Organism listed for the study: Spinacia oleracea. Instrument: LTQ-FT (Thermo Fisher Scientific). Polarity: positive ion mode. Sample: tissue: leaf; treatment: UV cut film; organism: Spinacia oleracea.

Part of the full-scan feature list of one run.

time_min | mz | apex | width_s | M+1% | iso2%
37.94 | 394.875 | 1.1e4 | 8 | - | -
37.94 | 425.247 | 8.9e3 | 8 | - | -
37.97 | 238.138 | 1.4e4 | 5 | - | -
37.97 | 502.585 | 9.0e3 | 17 | - | -
37.99 | 476.269 | 2.6e4 | 11 | 29 | -
37.99 | 236.184 | 2.5e4 | 42 | - | -
37.99 | 394.886 | 1.2e4 | 20 | - | -
37.99 | 460.700 | 8.2e3 | 8 | - | -
38.02 | 951.550 | 2.9e4 | 8 | 57 | 21
38.02 | 158.762 | 1.1e4 | 6 | - | -
38.02 | 425.261 | 1.1e4 | 19 | - | -
38.02 | 921.361 | 1.0e4 | 20 | - | -
38.04 | 1048.055 | 1.1e4 | 9 | 87 | -
38.04 | 1382.027 | 1.0e4 | 24 | - | -
38.07 | 552.825 | 1.5e4 | 10 | - | -
38.07 | 394.878 | 1.2e4 | 15 | - | -
38.07 | 460.690 | 1.1e4 | 15 | - | -
38.07 | 425.254 | 1.0e4 | 20 | - | -
38.07 | 381.036 | 9.9e3 | 27 | - | -
38.10 | 614.247 | 1.8e4 | 20 | - | -
38.10 | 691.023 | 1.8e4 | 15 | - | -
38.10 | 789.741 | 1.4e4 | 10 | - | -
38.10 | 502.569 | 1.0e4 | 19 | - | -
38.10 | 1105.622 | 9.7e3 | 8 | - | -
38.12 | 308.001 | 1.5e4 | 20 | - | -
38.22 | 614.239 | 1.6e4 | 9 | - | -
38.22 | 309.998 | 1.4e4 | 15 | - | -
38.22 | 789.727 | 1.2e4 | 9 | - | -
38.24 | 1431.788 | 1.7e4 | 20 | 26 | -
38.24 | 1432.122 | 1.3e4 | 18 | - | -
38.27 | 1073.591 | 2.0e4 | 25 | 131 | -
38.27 | 789.751 | 1.4e4 | 22 | - | -
38.27 | 502.576 | 1.0e4 | 42 | - | -
38.30 | 1074.342 | 1.7e4 | 22 | - | -
38.30 | 394.888 | 7.9e3 | 11 | - | -
38.33 | 1073.841 | 2.6e4 | 20 | 26 | -
38.33 | 309.998 | 1.8e4 | 27 | - | -
38.33 | 1431.454 | 1.5e4 | 20 | 36 | -
38.33 | 1431.120 | 1.2e4 | 27 | - | -
38.33 | 818.414 | 8.2e3 | 30 | - | -
38.36 | 359.077 | 1.4e4 | 11 | - | -
38.40 | 696.418 | 2.0e4 | 11 | 46 | -
38.40 | 691.034 | 1.8e4 | 52 | - | -
38.40 | 552.831 | 1.5e4 | 51 | - | -
38.40 | 308.001 | 1.4e4 | 9 | - | -
38.40 | 394.878 | 1.3e4 | 13 | - | -
38.40 | 921.369 | 1.1e4 | 43 | - | -
38.40 | 460.689 | 1.1e4 | 22 | - | -
38.40 | 368.554 | 9.1e3 | 25 | - | -
38.40 | 661.381 | 7.9e3 | 9 | - | -
38.49 | 691.022 | 1.2e4 | 14 | - | -
38.49 | 921.352 | 8.6e3 | 14 | - | -
38.55 | 502.576 | 9.6e3 | 11 | - | -
38.58 | 614.255 | 1.7e4 | 29 | - | -
38.58 | 382.030 | 8.1e3 | 101 | - | -
38.64 | 350.117 | 2.3e4 | 16 | 21 | -
38.69 | 691.025 | 1.7e4 | 41 | - | -
38.69 | 614.248 | 1.7e4 | 36 | - | -
38.69 | 551.854 | 1.2e4 | 61 | - | -
38.72 | 552.825 | 1.4e4 | 38 | - | -
38.72 | 781.559 | 1.1e4 | 162 | - | -
38.72 | 460.690 | 9.8e3 | 45 | - | -
38.75 | 614.278 | 1.2e4 | 11 | - | -
38.75 | 449.267 | 1.1e4 | 11 | - | -
38.75 | 552.852 | 1.1e4 | 7 | - | -
38.75 | 394.897 | 9.1e3 | 18 | - | -
38.75 | 502.592 | 8.5e3 | 14 | - | -
38.81 | 717.528 | 1.2e4 | 250 | 29 | -
38.84 | 236.184 | 2.2e4 | 22 | - | -
38.84 | 649.396 | 1.5e4 | 9 | 29 | -
38.84 | 308.001 | 1.5e4 | 7 | - | -
38.87 | 309.998 | 1.5e4 | 14 | - | -
38.87 | 614.241 | 1.2e4 | 12 | - | -
38.87 | 552.818 | 1.1e4 | 9 | - | -
38.90 | 789.735 | 1.2e4 | 24 | - | -
38.90 | 452.278 | 1.0e4 | 10 | - | -
38.93 | 394.884 | 9.9e3 | 12 | - | -
38.93 | 921.381 | 8.3e3 | 12 | - | -
38.96 | 541.274 | 8.0e3 | 8 | - | -
38.98 | 809.397 | 3.0e4 | 40 | - | -
38.98 | 691.036 | 1.7e4 | 31 | - | -
38.98 | 425.253 | 1.1e4 | 49 | - | -
39.04 | 470.358 | 9.1e3 | 158 | - | -
39.04 | 614.266 | 8.2e3 | 10 | - | -
39.04 | 502.580 | 8.0e3 | 7 | - | -
39.07 | 789.751 | 1.4e4 | 24 | - | -
39.07 | 921.370 | 1.1e4 | 22 | - | -
39.07 | 1382.020 | 9.9e3 | 54 | - | -
39.09 | 449.267 | 2.2e4 | 36 | 21 | -
39.12 | 394.873 | 1.1e4 | 19 | - | -
39.12 | 425.248 | 9.8e3 | 29 | - | -
39.15 | 696.418 | 3.1e4 | 10 | 53 | -
39.15 | 1105.635 | 1.1e4 | 36 | - | -
39.15 | 394.884 | 9.5e3 | 17 | - | -
39.15 | 425.259 | 8.8e3 | 20 | - | -
39.15 | 517.338 | 8.4e3 | 10 | 23 | -
39.18 | 308.001 | 1.6e4 | 14 | - | -
39.18 | 614.258 | 1.6e4 | 27 | - | -
39.18 | 552.834 | 1.4e4 | 27 | - | -
39.18 | 502.577 | 9.6e3 | 27 | - | -
39.21 | 541.282 | 2.5e4 | 94 | - | -
39.21 | 1241.539 | 2.3e4 | 103 | - | -
39.24 | 236.184 | 2.7e4 | 21 | - | -
39.24 | 810.388 | 1.7e4 | 128 | - | -
39.30 | 833.520 | 1.7e4 | 252 | 52 | -
39.30 | 509.288 | 1.3e4 | 29 | 33 | -
39.33 | 309.998 | 1.6e4 | 48 | - | -
39.33 | 552.844 | 1.4e4 | 12 | - | -
39.33 | 394.891 | 1.2e4 | 14 | - | -
39.33 | 502.587 | 9.2e3 | 14 | - | -
39.36 | 1242.542 | 2.0e4 | 97 | 43 | -
39.36 | 502.596 | 9.1e3 | 19 | - | -
39.36 | 1229.550 | 8.8e3 | 77 | 76 | -
39.36 | 783.575 | 8.1e3 | 29 | - | -
39.39 | 614.282 | 1.5e4 | 11 | - | -
39.39 | 552.855 | 1.3e4 | 12 | - | -
39.39 | 423.275 | 1.2e4 | 11 | - | -
39.39 | 1382.068 | 1.0e4 | 11 | - | -
39.39 | 394.897 | 9.6e3 | 12 | - | -
39.39 | 425.275 | 8.5e3 | 14 | - | -
39.39 | 460.714 | 8.3e3 | 11 | - | -
39.42 | 691.050 | 1.6e4 | 14 | - | -
39.42 | 614.268 | 1.6e4 | 18 | - | -
39.42 | 789.768 | 1.2e4 | 18 | - | -
39.42 | 1105.668 | 9.9e3 | 9 | - | -
39.42 | 921.392 | 9.7e3 | 11 | - | -
39.42 | 425.268 | 9.1e3 | 12 | - | -
39.44 | 1050.566 | 9.4e3 | 19 | - | -
39.47 | 691.018 | 1.3e4 | 7 | - | -
39.47 | 614.242 | 1.3e4 | 12 | - | -
39.47 | 552.820 | 1.1e4 | 7 | - | -
39.47 | 468.309 | 8.1e3 | 12 | - | -
39.53 | 552.828 | 1.5e4 | 14 | - | -
39.53 | 381.036 | 1.3e4 | 77 | - | -
39.53 | 425.256 | 1.1e4 | 12 | - | -
39.53 | 502.573 | 1.1e4 | 14 | - | -
39.56 | 394.881 | 1.2e4 | 18 | - | -
39.56 | 460.689 | 1.0e4 | 16 | - | -
39.56 | 1399.415 | 9.0e3 | 16 | - | -
39.56 | 368.555 | 8.0e3 | 18 | - | -
39.59 | 1049.815 | 1.6e4 | 33 | 72 | -
39.62 | 1050.065 | 1.5e4 | 31 | - | -
39.65 | 551.855 | 1.3e4 | 37 | - | -
39.67 | 757.559 | 2.1e4 | 182 | - | -
39.67 | 691.040 | 2.0e4 | 15 | - | -
39.67 | 552.835 | 1.5e4 | 18 | - | -
39.67 | 1399.748 | 8.2e3 | 10 | - | -
39.67 | 405.207 | 8.0e3 | 250 | - | -
39.70 | 552.841 | 1.5e4 | 21 | - | -
39.70 | 394.887 | 1.4e4 | 11 | - | -
39.70 | 425.262 | 1.3e4 | 14 | - | -
39.70 | 502.582 | 1.3e4 | 11 | - | -
39.70 | 460.701 | 1.2e4 | 19 | - | -
39.70 | 259.162 | 1.0e4 | 9 | 38 | -
39.73 | 1126.603 | 1.8e4 | 12 | 58 | 21
39.73 | 614.258 | 1.8e4 | 20 | - | -
39.73 | 789.754 | 1.5e4 | 23 | - | -
39.73 | 1049.564 | 1.3e4 | 38 | - | -
39.73 | 1382.037 | 1.2e4 | 13 | - | -
39.73 | 921.377 | 1.2e4 | 19 | - | -
39.73 | 1035.644 | 1.0e4 | 9 | 82 | -
39.73 | 368.560 | 8.2e3 | 20 | - | -
39.73 | 541.616 | 8.1e3 | 75 | - | -
39.75 | 259.162 | 1.6e4 | 8 | 25 | -
39.75 | 394.881 | 9.8e3 | 9 | - | -
39.78 | 1103.324 | 2.8e4 | 12 | - | -
39.78 | 1469.428 | 1.7e4 | 12 | 250 | -
39.78 | 995.613 | 1.4e4 | 9 | 63 | -
39.78 | 425.246 | 1.2e4 | 11 | - | -
39.80 | 1102.321 | 2.2e4 | 11 | - | -
39.80 | 541.282 | 2.0e4 | 8 | - | -
39.80 | 394.889 | 1.4e4 | 6 | - | -
39.80 | 425.267 | 1.2e4 | 25 | - | -
39.80 | 812.419 | 1.0e4 | 99 | - | -
39.83 | 691.052 | 2.1e4 | 8 | - | -
39.83 | 614.275 | 1.9e4 | 8 | - | -
39.83 | 789.769 | 1.6e4 | 14 | - | -
39.83 | 394.894 | 1.4e4 | 5 | - | -
39.83 | 1105.661 | 1.2e4 | 8 | - | -
39.83 | 460.711 | 1.1e4 | 11 | - | -
39.85 | 552.855 | 8.9e3 | 17 | - | -
39.88 | 789.740 | 1.4e4 | 8 | - | -
39.88 | 502.566 | 1.2e4 | 10 | - | -
39.91 | 614.248 | 1.7e4 | 18 | - | -
39.93 | 394.880 | 1.0e4 | 8 | - | -
39.96 | 541.282 | 2.8e4 | 19 | - | -
39.96 | 493.338 | 1.2e4 | 10 | 29 | -
39.99 | 637.381 | 3.1e4 | 10 | 33 | -
40.02 | 1263.666 | 1.0e4 | 12 | 71 | -
40.02 | 1137.610 | 8.0e3 | 9 | 123 | -
40.05 | 350.117 | 2.6e4 | 91 | - | -
40.05 | 440.278 | 2.2e4 | 12 | - | -
40.05 | 614.270 | 1.6e4 | 11 | - | -
40.08 | 691.067 | 1.6e4 | 13 | - | -
40.08 | 614.283 | 1.3e4 | 11 | - | -
40.08 | 552.855 | 1.0e4 | 7 | - | -
40.08 | 921.409 | 8.7e3 | 18 | - | -
40.08 | 394.903 | 8.0e3 | 11 | - | -
40.11 | 452.278 | 8.9e3 | 9 | - | -
40.11 | 382.030 | 8.0e3 | 20 | - | -
40.14 | 614.256 | 1.5e4 | 19 | - | -
40.14 | 394.883 | 1.1e4 | 21 | - | -
40.17 | 552.831 | 1.3e4 | 23 | - | -
40.17 | 502.574 | 1.1e4 | 14 | - | -
40.17 | 460.695 | 9.2e3 | 25 | - | -
40.20 | 691.028 | 1.8e4 | 37 | - | -
40.20 | 1382.013 | 9.4e3 | 14 | - | -
40.20 | 1105.627 | 9.3e3 | 28 | - | -
40.23 | 236.184 | 2.3e4 | 19 | - | -
40.23 | 308.001 | 1.8e4 | 26 | - | -
40.23 | 614.247 | 1.5e4 | 21 | - | -
40.23 | 789.740 | 1.3e4 | 16 | - | -
40.23 | 541.616 | 1.0e4 | 43 | - | -
40.23 | 435.251 | 8.1e3 | 36 | - | -
40.26 | 716.524 | 2.6e4 | 252 | - | -
40.29 | 460.699 | 8.0e3 | 13 | - | -
40.32 | 552.823 | 1.3e4 | 16 | - | -
40.32 | 502.567 | 9.6e3 | 16 | - | -
40.35 | 439.358 | 2.4e4 | 30 | 27 | -
40.35 | 551.353 | 1.5e4 | 97 | - | -
40.35 | 599.411 | 9.6e3 | 7 | - | -
40.41 | 691.016 | 1.6e4 | 9 | - | -
40.44 | 541.282 | 2.3e4 | 22 | - | -
40.44 | 552.833 | 1.4e4 | 8 | - | -
40.46 | 239.146 | 1.9e4 | 6 | 17 | -
40.46 | 552.841 | 1.6e4 | 16 | - | -
40.46 | 1141.662 | 1.2e4 | 55 | - | -
40.46 | 425.268 | 1.2e4 | 16 | - | -
40.46 | 502.580 | 1.1e4 | 5 | - | -
40.46 | 394.886 | 1.1e4 | 17 | - | -
40.46 | 368.564 | 8.4e3 | 5 | - | -
40.49 | 691.050 | 2.1e4 | 11 | - | -
40.49 | 614.270 | 2.0e4 | 11 | - | -
40.49 | 789.767 | 1.5e4 | 13 | - | -
40.49 | 381.036 | 1.2e4 | 93 | - | -
40.49 | 1086.569 | 1.0e4 | 13 | 54 | -
40.49 | 239.149 | 8.1e3 | 9 | 41 | -
40.51 | 239.146 | 2.9e4 | 6 | - | -
40.51 | 789.780 | 1.4e4 | 18 | - | -
40.51 | 552.853 | 1.4e4 | 15 | - | -
40.51 | 425.274 | 1.1e4 | 11 | - | -
40.51 | 502.591 | 1.1e4 | 9 | - | -
40.51 | 1049.062 | 9.8e3 | 13 | 108 | -
40.54 | 394.894 | 1.1e4 | 16 | - | -
40.54 | 368.568 | 8.0e3 | 22 | - | -
40.59 | 350.117 | 2.4e4 | 41 | - | -
40.59 | 394.899 | 1.2e4 | 13 | - | -
40.59 | 992.609 | 1.2e4 | 12 | 61 | -
40.65 | 1160.665 | 2.8e4 | 18 | - | -
40.65 | 309.998 | 1.6e4 | 32 | - | -
40.65 | 394.886 | 1.3e4 | 28 | - | -
40.68 | 705.407 | 9.9e3 | 12 | - | -
40.71 | 1123.599 | 2.6e4 | 11 | 81 | 22
40.71 | 236.184 | 2.5e4 | 26 | - | -
40.71 | 1029.639 | 2.1e4 | 9 | 51 | -
40.71 | 864.434 | 9.8e3 | 14 | 52 | -
40.71 | 574.360 | 9.2e3 | 9 | - | -
40.74 | 353.269 | 2.9e4 | 9 | 26 | -
40.74 | 1046.667 | 1.9e4 | 9 | 68 | 32
40.74 | 1160.999 | 1.9e4 | 14 | - | -
40.74 | 308.001 | 1.7e4 | 25 | - | -
40.74 | 1159.660 | 1.7e4 | 16 | 208 | -
40.74 | 789.754 | 1.5e4 | 22 | - | -
40.74 | 552.825 | 1.5e4 | 7 | - | -
40.74 | 1067.573 | 1.3e4 | 12 | 122 | -
40.74 | 502.574 | 1.1e4 | 15 | - | -
40.74 | 1161.333 | 9.2e3 | 14 | - | -
40.74 | 553.279 | 9.0e3 | 12 | - | -
40.74 | 394.876 | 8.8e3 | 27 | - | -
40.74 | 460.687 | 8.3e3 | 29 | - | -
40.77 | 541.282 | 2.4e4 | 31 | - | -
40.77 | 691.027 | 1.7e4 | 18 | - | -
40.77 | 599.411 | 1.2e4 | 11 | 35 | -
40.83 | 691.014 | 1.2e4 | 11 | - | -
40.86 | 552.830 | 1.5e4 | 13 | - | -
40.86 | 394.881 | 1.2e4 | 15 | - | -
40.92 | 691.039 | 2.0e4 | 25 | - | -
40.92 | 614.259 | 1.9e4 | 25 | - | -
40.92 | 493.338 | 1.7e4 | 11 | 22 | -
40.92 | 552.836 | 1.4e4 | 9 | - | -
40.92 | 637.381 | 1.2e4 | 11 | - | -
40.92 | 921.375 | 1.0e4 | 25 | - | -
40.92 | 425.260 | 1.0e4 | 11 | - | -
40.92 | 460.697 | 9.6e3 | 9 | - | -
40.92 | 677.373 | 8.1e3 | 11 | - | -
40.95 | 757.559 | 2.3e4 | 252 | - | -
40.95 | 1263.667 | 9.9e3 | 11 | 74 | -
40.98 | 236.184 | 2.2e4 | 9 | - | -
40.98 | 691.059 | 1.3e4 | 7 | - | -
40.98 | 552.851 | 1.1e4 | 9 | - | -
41.07 | 614.241 | 1.1e4 | 11 | - | -
41.07 | 691.014 | 1.1e4 | 13 | - | -
41.07 | 552.820 | 9.6e3 | 22 | - | -
41.07 | 789.728 | 8.1e3 | 11 | - | -
41.13 | 309.998 | 1.7e4 | 34 | - | -
41.13 | 308.001 | 1.5e4 | 27 | - | -
41.16 | 236.184 | 2.5e4 | 23 | - | -
41.20 | 394.900 | 1.4e4 | 25 | - | -
41.20 | 502.596 | 1.0e4 | 21 | - | -
41.20 | 1105.686 | 9.3e3 | 16 | - | -
41.20 | 460.714 | 9.0e3 | 21 | - | -
41.23 | 171.776 | 1.3e4 | 6 | - | -
41.23 | 460.700 | 1.2e4 | 20 | - | -
41.26 | 1067.571 | 2.4e4 | 18 | 76 | 20
41.26 | 537.305 | 2.2e4 | 18 | - | -
41.26 | 553.279 | 1.9e4 | 18 | 38 | -
41.26 | 599.390 | 1.3e4 | 6 | 37 | -
41.26 | 394.894 | 1.3e4 | 18 | - | -
41.26 | 1382.077 | 1.3e4 | 20 | - | -
41.26 | 378.030 | 8.0e3 | 87 | - | -
41.29 | 864.434 | 3.0e4 | 18 | 49 | 16
41.29 | 585.376 | 2.8e4 | 12 | 36 | -
41.29 | 691.047 | 2.2e4 | 18 | - | -
41.29 | 1120.733 | 2.1e4 | 21 | 23 | -
41.29 | 614.270 | 2.1e4 | 23 | - | -
41.29 | 552.843 | 2.0e4 | 8 | - | -
41.29 | 789.762 | 2.0e4 | 18 | - | -
41.29 | 789.781 | 1.7e4 | 25 | - | -
41.29 | 892.353 | 1.6e4 | 14 | 49 | -
41.29 | 546.365 | 1.6e4 | 10 | - | -
41.29 | 394.887 | 1.5e4 | 10 | - | -
41.29 | 425.263 | 1.4e4 | 10 | - | -
41.29 | 890.356 | 1.3e4 | 16 | 64 | -
41.29 | 921.384 | 1.3e4 | 16 | - | -
41.29 | 502.582 | 1.3e4 | 18 | - | -
41.29 | 1105.650 | 1.3e4 | 18 | - | -
41.29 | 1067.601 | 1.1e4 | 16 | - | -
41.29 | 425.269 | 1.1e4 | 23 | - | -
41.29 | 502.589 | 1.1e4 | 18 | - | -
41.29 | 1324.737 | 1.1e4 | 12 | 129 | -
41.29 | 534.296 | 1.0e4 | 10 | - | -
41.29 | 368.561 | 9.3e3 | 14 | - | -
41.29 | 382.030 | 8.8e3 | 16 | - | -
41.29 | 368.568 | 8.3e3 | 18 | - | -
41.33 | 1132.743 | 2.6e4 | 60 | 64 | -
41.33 | 514.817 | 2.3e4 | 10 | - | -
41.33 | 691.062 | 2.0e4 | 16 | - | -
41.33 | 614.287 | 1.6e4 | 28 | - | -
41.33 | 257.664 | 1.4e4 | 12 | - | -
41.33 | 532.337 | 1.3e4 | 16 | 34 | -
41.33 | 368.573 | 9.3e3 | 25 | - | -
41.33 | 261.222 | 9.1e3 | 16 | - | -
41.36 | 1068.077 | 3.1e4 | 18 | 41 | -
41.36 | 1051.623 | 2.5e4 | 14 | 67 | 30
41.36 | 614.261 | 2.0e4 | 23 | - | -
41.36 | 691.023 | 1.9e4 | 16 | - | -
41.36 | 552.836 | 1.7e4 | 20 | - | -
41.36 | 308.001 | 1.6e4 | 12 | - | -
41.36 | 789.742 | 1.5e4 | 10 | - | -
41.36 | 552.823 | 1.4e4 | 8 | - | -
41.36 | 691.033 | 1.4e4 | 12 | - | -
41.36 | 502.566 | 1.2e4 | 12 | - | -
41.36 | 394.878 | 1.2e4 | 16 | - | -
41.36 | 425.251 | 1.1e4 | 10 | - | -
41.36 | 425.257 | 1.1e4 | 8 | - | -
41.36 | 502.574 | 1.0e4 | 8 | - | -
41.36 | 460.687 | 1.0e4 | 10 | - | -
41.36 | 460.694 | 8.6e3 | 12 | - | -
41.40 | 712.051 | 8.1e3 | 16 | 115 | -
41.43 | 394.888 | 1.3e4 | 14 | - | -
41.43 | 378.030 | 8.9e3 | 15 | - | -
41.43 | 368.563 | 8.6e3 | 14 | - | -
41.49 | 381.036 | 1.0e4 | 74 | - | -
41.58 | 469.355 | 2.1e4 | 254 | - | -
41.58 | 309.998 | 1.7e4 | 9 | - | -
41.62 | 308.001 | 1.5e4 | 9 | - | -
41.65 | 614.249 | 1.2e4 | 13 | - | -
41.65 | 789.748 | 1.1e4 | 22 | - | -
41.65 | 460.690 | 7.9e3 | 9 | - | -
41.73 | 315.093 | 1.3e4 | 10 | - | -
41.73 | 691.063 | 1.1e4 | 12 | - | -
41.76 | 1105.651 | 9.4e3 | 24 | - | -
41.79 | 599.411 | 1.8e4 | 13 | 50 | -
41.79 | 291.707 | 1.5e4 | 10 | 32 | -
41.79 | 194.475 | 1.0e4 | 6 | - | -
41.79 | 625.277 | 8.4e3 | 75 | - | -
41.81 | 789.733 | 1.1e4 | 24 | - | -
41.81 | 921.365 | 9.7e3 | 40 | - | -
41.84 | 552.841 | 1.3e4 | 17 | - | -
41.84 | 394.887 | 1.2e4 | 47 | - | -
41.84 | 502.584 | 1.2e4 | 10 | - | -
41.90 | 519.354 | 1.0e4 | 12 | - | -
41.90 | 691.010 | 8.4e3 | 10 | - | -
41.90 | 552.813 | 8.0e3 | 10 | - | -
41.96 | 308.001 | 1.8e4 | 20 | - | -
41.96 | 614.272 | 1.4e4 | 14 | - | -
41.96 | 691.052 | 1.4e4 | 7 | - | -
41.96 | 552.846 | 1.2e4 | 9 | - | -
41.99 | 691.020 | 1.4e4 | 26 | - | -
42.02 | 483.273 | 2.4e4 | 31 | 28 | -
42.02 | 614.255 | 1.6e4 | 46 | - | -
42.02 | 552.832 | 1.4e4 | 46 | - | -
42.02 | 921.379 | 1.1e4 | 26 | - | -
42.02 | 1105.635 | 9.9e3 | 35 | - | -
42.05 | 309.998 | 1.6e4 | 26 | - | -
42.05 | 782.572 | 1.5e4 | 355 | - | -
42.05 | 812.422 | 1.1e4 | 48 | - | -
42.08 | 614.239 | 1.3e4 | 14 | - | -
42.08 | 810.889 | 1.1e4 | 258 | - | -
42.17 | 1128.618 | 7.9e3 | 12 | 57 | -
